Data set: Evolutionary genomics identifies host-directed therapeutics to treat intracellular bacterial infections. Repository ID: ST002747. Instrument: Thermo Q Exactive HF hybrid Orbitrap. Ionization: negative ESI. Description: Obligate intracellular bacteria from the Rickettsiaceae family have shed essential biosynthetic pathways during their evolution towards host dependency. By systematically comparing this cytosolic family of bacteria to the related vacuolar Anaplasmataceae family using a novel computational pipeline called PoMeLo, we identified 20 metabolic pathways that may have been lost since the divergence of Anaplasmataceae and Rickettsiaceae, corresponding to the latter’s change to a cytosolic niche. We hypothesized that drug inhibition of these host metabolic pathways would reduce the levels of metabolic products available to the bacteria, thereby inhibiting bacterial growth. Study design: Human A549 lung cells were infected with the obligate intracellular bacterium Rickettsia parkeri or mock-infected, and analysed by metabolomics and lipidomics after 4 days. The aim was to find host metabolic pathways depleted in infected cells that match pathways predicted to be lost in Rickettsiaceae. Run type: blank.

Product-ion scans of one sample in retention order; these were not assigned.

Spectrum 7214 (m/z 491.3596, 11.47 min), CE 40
301.7754	1.000
77.8896	0.619
341.1073	0.592
434.9592	0.588

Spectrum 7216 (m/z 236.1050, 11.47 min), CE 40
236.1047	1.000
177.0915	0.524
192.1155	0.341
61.9872	0.318
216.1898	0.226
83.9676	0.219
223.0034	0.198
170.0969	0.187
63.0603	0.167

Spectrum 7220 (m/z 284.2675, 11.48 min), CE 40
284.2673	1.000
61.9870	0.050
66.2350	0.044
107.7989	0.044
136.7900	0.043
80.6878	0.040
74.1482	0.038
73.4690	0.038
50.2284	0.035

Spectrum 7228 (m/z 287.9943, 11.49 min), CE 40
59.0126	1.000
203.9730	0.071
227.9727	0.055
158.9381	0.052
186.0401	0.045

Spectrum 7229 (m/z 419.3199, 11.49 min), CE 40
59.0127	1.000
301.7966	0.607
79.9381	0.438
328.1690	0.382
69.9824	0.343
85.1067	0.293
184.1431	0.286

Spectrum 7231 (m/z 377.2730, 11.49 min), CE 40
301.7890	1.000
61.9872	0.456
50.9580	0.362
54.0812	0.302

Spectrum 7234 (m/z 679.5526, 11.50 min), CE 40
59.0128	1.000
301.7845	0.385
435.0390	0.270
282.9275	0.232

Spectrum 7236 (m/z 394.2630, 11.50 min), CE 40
61.9871	1.000
301.7914	0.323
59.0127	0.243
204.9666	0.134
129.9834	0.115

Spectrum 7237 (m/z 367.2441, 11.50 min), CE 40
355.2389	1.000
336.2795	0.943
117.0778	0.931

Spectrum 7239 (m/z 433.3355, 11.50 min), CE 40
59.0126	1.000
301.7767	0.272
301.8072	0.204
61.9872	0.141
52.9767	0.140
88.0600	0.132
362.4420	0.128
335.7311	0.126
136.8897	0.125

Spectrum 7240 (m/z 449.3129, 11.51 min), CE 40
301.8086	1.000
301.7657	0.408
61.9872	0.297
123.8873	0.280
128.0124	0.276
329.4040	0.250
84.1107	0.248

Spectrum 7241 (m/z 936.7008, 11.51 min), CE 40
301.7836	1.000
702.8208	0.819
626.0292	0.771
83.8805	0.604
73.0363	0.577

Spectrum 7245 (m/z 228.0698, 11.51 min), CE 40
228.0695	1.000
156.0114	0.913
141.0007	0.294
92.0495	0.189
78.9368	0.101

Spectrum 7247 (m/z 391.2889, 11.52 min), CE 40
59.0125	1.000

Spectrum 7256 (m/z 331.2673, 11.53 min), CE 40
331.2668	1.000
313.2555	0.172
295.2448	0.120
301.7925	0.113
300.9243	0.073
116.9920	0.070
253.0425	0.070
197.8115	0.065
138.0261	0.064
72.9659	0.063
76.9690	0.063
145.0708	0.058

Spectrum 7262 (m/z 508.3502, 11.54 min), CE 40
61.9871	1.000
301.8027	0.920
119.1149	0.188
59.0128	0.175
342.0590	0.170
58.8943	0.158

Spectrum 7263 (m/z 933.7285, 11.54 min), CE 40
741.6058	1.000
301.7791	0.381
215.7817	0.288
627.4986	0.218
79.9906	0.209

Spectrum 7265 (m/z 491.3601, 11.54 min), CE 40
301.7792	1.000
61.9872	0.986
454.4729	0.559
132.0110	0.546

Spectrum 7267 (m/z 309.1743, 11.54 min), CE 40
309.1741	1.000
96.9590	0.444
301.8013	0.132
61.9871	0.124
83.8765	0.085
219.1756	0.081
209.1562	0.076
90.0339	0.076
180.1872	0.072
249.8847	0.072

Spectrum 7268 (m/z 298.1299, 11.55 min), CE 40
184.0428	1.000
60.9740	0.252
166.0322	0.162
183.0113	0.121
184.0141	0.096
161.1923	0.077
222.9926	0.074
113.9838	0.069
165.0426	0.067
112.9649	0.064
127.9863	0.063

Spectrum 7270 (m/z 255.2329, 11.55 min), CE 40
255.2328	1.000
63.8067	0.011

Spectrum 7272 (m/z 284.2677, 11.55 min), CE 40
284.2676	1.000
119.9463	0.067
207.0188	0.056
216.1285	0.049

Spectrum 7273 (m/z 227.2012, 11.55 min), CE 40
227.2014	1.000
185.0447	0.127
169.8397	0.091
115.9194	0.091
172.0612	0.084
178.1797	0.079
57.0334	0.079

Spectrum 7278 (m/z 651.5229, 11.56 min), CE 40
59.0127	1.000
301.8081	0.407
301.7713	0.365
59.0008	0.293
84.9165	0.279

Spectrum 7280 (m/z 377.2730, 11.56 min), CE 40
301.7957	1.000
61.9871	0.372
75.0851	0.295
109.8727	0.291
86.0219	0.281

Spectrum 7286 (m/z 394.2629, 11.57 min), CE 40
61.9872	1.000
59.0127	0.352
301.8044	0.186
312.1734	0.181
301.7724	0.163

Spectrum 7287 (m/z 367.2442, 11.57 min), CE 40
301.8026	1.000
133.9667	0.948
96.9266	0.941

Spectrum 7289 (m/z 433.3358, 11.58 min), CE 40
59.0125	1.000
301.8073	0.213
301.7713	0.204
262.7491	0.123
274.0453	0.113
118.8824	0.109

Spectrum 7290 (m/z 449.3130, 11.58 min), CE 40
268.1110	1.000
301.8058	0.937
178.1756	0.877
72.0482	0.790
69.0383	0.642

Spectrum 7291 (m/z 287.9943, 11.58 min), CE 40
59.0125	1.000
158.9381	0.070
227.9728	0.066
203.9727	0.058

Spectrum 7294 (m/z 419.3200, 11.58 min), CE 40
301.7952	1.000
59.0128	0.659
339.3871	0.189
243.4645	0.161
62.3183	0.157
104.7677	0.150
50.1453	0.147

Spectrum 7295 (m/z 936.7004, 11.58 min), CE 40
301.7892	1.000
86.3117	0.524
131.5153	0.480
68.6742	0.459
90.9593	0.451
78.4808	0.446
152.9460	0.438
120.4919	0.402

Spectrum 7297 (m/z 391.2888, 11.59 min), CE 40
59.0125	1.000

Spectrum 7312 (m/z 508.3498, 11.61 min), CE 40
61.9872	1.000
301.8099	0.721
301.7675	0.272
135.1747	0.196
59.0814	0.175
123.8439	0.175

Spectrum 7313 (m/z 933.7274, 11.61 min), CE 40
741.6067	1.000
85.9528	0.208
442.1479	0.194
182.1003	0.188

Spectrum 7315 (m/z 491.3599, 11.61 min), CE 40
301.7918	1.000
61.9872	0.728
391.2378	0.629
55.0499	0.504
188.9340	0.470

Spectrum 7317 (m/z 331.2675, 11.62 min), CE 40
331.2669	1.000
313.2581	0.220
295.2461	0.183
76.9690	0.097
301.7745	0.077
246.0647	0.073
52.0112	0.061

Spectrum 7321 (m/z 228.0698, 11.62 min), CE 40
156.0112	1.000
228.0694	0.896
141.0006	0.289
92.0495	0.243

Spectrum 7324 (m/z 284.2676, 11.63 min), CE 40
284.2675	1.000
61.9872	0.082
81.0544	0.059
157.1898	0.049

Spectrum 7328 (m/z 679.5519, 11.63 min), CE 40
59.0126	1.000
150.6070	0.256
301.7787	0.256
61.2047	0.222
205.9303	0.215
87.3541	0.214
79.3653	0.210
69.3015	0.207
183.3068	0.204
56.1458	0.185
81.1627	0.179

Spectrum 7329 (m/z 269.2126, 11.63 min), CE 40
269.2126	1.000
59.0128	0.243
62.9631	0.172
63.9512	0.126
51.0363	0.118

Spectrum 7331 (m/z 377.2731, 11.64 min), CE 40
301.7965	1.000
228.0611	0.368
221.9606	0.350
205.0594	0.340
61.9872	0.328

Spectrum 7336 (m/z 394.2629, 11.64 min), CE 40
61.9871	1.000
301.7979	0.409
59.0125	0.245
327.8472	0.124
92.0527	0.112
273.8170	0.110
186.0976	0.105
123.8348	0.100

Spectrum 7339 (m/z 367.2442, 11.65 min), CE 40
301.7893	1.000
282.8616	0.400
146.8728	0.338

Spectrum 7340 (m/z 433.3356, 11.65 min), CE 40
59.0125	1.000
301.7986	0.260
300.7921	0.121
64.9205	0.111

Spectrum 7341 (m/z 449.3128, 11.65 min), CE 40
301.7878	1.000
429.8300	0.564
327.9592	0.555
332.0695	0.521
83.0722	0.486

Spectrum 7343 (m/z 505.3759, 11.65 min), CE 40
59.0125	1.000
445.3522	0.053
301.7815	0.043

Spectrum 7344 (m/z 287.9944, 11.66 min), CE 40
59.0125	1.000
227.9731	0.094

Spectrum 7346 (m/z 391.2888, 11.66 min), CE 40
59.0125	1.000

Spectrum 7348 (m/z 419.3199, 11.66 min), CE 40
59.0128	1.000
301.8008	0.291
239.1919	0.273
119.4098	0.219
83.4616	0.212
110.2222	0.202

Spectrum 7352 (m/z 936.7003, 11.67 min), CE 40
301.7958	1.000
829.2435	0.811
269.0513	0.703
261.0388	0.686
564.3384	0.686

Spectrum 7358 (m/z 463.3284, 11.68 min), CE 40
59.0125	1.000
301.7991	0.175
445.0433	0.067
138.0176	0.063
61.9869	0.053

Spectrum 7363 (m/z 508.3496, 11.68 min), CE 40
61.9871	1.000
301.8010	0.437
390.8090	0.206
223.9399	0.195
224.0327	0.177
146.9804	0.170
142.9604	0.157

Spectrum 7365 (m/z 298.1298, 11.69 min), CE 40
184.0430	1.000
60.9739	0.316
166.0320	0.250
183.0112	0.111

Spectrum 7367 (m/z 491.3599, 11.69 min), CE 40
182.9052	1.000
301.7749	0.839
163.0757	0.813
378.6585	0.795
104.9375	0.768
301.8122	0.756

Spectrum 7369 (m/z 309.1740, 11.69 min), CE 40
309.1752	1.000
96.9588	0.760
301.7993	0.202
61.9871	0.119
252.9179	0.097
127.0649	0.082

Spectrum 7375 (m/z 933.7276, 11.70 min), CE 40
741.6157	1.000
301.8033	0.324
434.4048	0.292
435.7245	0.244
326.1740	0.201
154.8246	0.201

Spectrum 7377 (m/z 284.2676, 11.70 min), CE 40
284.2677	1.000
61.9875	0.045
107.1477	0.039
205.1217	0.039

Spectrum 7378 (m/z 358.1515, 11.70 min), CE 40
59.0125	1.000
184.0430	0.616
301.7808	0.254
166.0309	0.247
202.2601	0.229
61.8921	0.175

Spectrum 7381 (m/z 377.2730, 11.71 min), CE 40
301.7899	1.000
189.0110	0.357
247.2008	0.350
160.1603	0.322
